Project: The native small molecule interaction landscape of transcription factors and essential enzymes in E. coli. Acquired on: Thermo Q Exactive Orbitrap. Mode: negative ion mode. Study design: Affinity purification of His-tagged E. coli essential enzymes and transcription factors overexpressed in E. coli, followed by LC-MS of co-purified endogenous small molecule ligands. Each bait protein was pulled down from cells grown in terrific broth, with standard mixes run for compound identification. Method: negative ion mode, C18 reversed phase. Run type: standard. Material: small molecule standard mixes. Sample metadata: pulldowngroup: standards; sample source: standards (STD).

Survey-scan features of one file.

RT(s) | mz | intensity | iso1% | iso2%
171 | 411.924 | 9.5e3 | - | -
171 | 160.093 | 9.4e3 | - | -
171 | 162.043 | 9.3e3 | - | -
172 | 165.985 | 7.7e4 | - | -
172 | 202.996 | 5.2e4 | - | -
172 | 248.924 | 5.2e4 | - | -
172 | 357.986 | 3.3e4 | - | -
172 | 281.966 | 2.7e4 | - | -
172 | 409.927 | 2.5e4 | - | -
172 | 403.979 | 2.3e4 | - | -
172 | 311.133 | 2.2e4 | - | -
172 | 217.986 | 1.8e4 | - | -
172 | 339.981 | 1.8e4 | - | -
172 | 303.040 | 1.6e4 | - | -
172 | 357.174 | 1.5e4 | - | -
172 | 534.998 | 1.4e4 | - | -
172 | 363.922 | 1.2e4 | - | -
172 | 299.114 | 1.1e4 | - | -
172 | 271.938 | 1.0e4 | - | -
172 | 278.940 | 1.0e4 | - | -
172 | 322.879 | 9.9e3 | - | -
173 | 173.081 | 4.2e4 | - | -
173 | 262.083 | 3.6e4 | - | -
173 | 469.939 | 1.2e4 | - | -
173 | 402.917 | 1.0e4 | - | -
173 | 161.036 | 9.2e3 | - | -
173 | 289.072 | 9.1e3 | - | -
174 | 211.024 | 7.1e4 | - | -
174 | 174.055 | 1.6e4 | - | -
174 | 343.070 | 1.5e4 | - | -
174 | 333.062 | 1.5e4 | - | -
174 | 383.113 | 1.4e4 | - | -
174 | 236.992 | 1.0e4 | - | -
176 | 166.935 | 2.9e4 | - | -
176 | 351.990 | 2.6e4 | - | -
176 | 442.841 | 1.1e4 | - | -
176 | 283.065 | 1.1e4 | - | -
176 | 194.926 | 1.0e4 | - | -
176 | 162.967 | 7.8e3 | - | -
177 | 301.060 | 4.4e4 | - | -
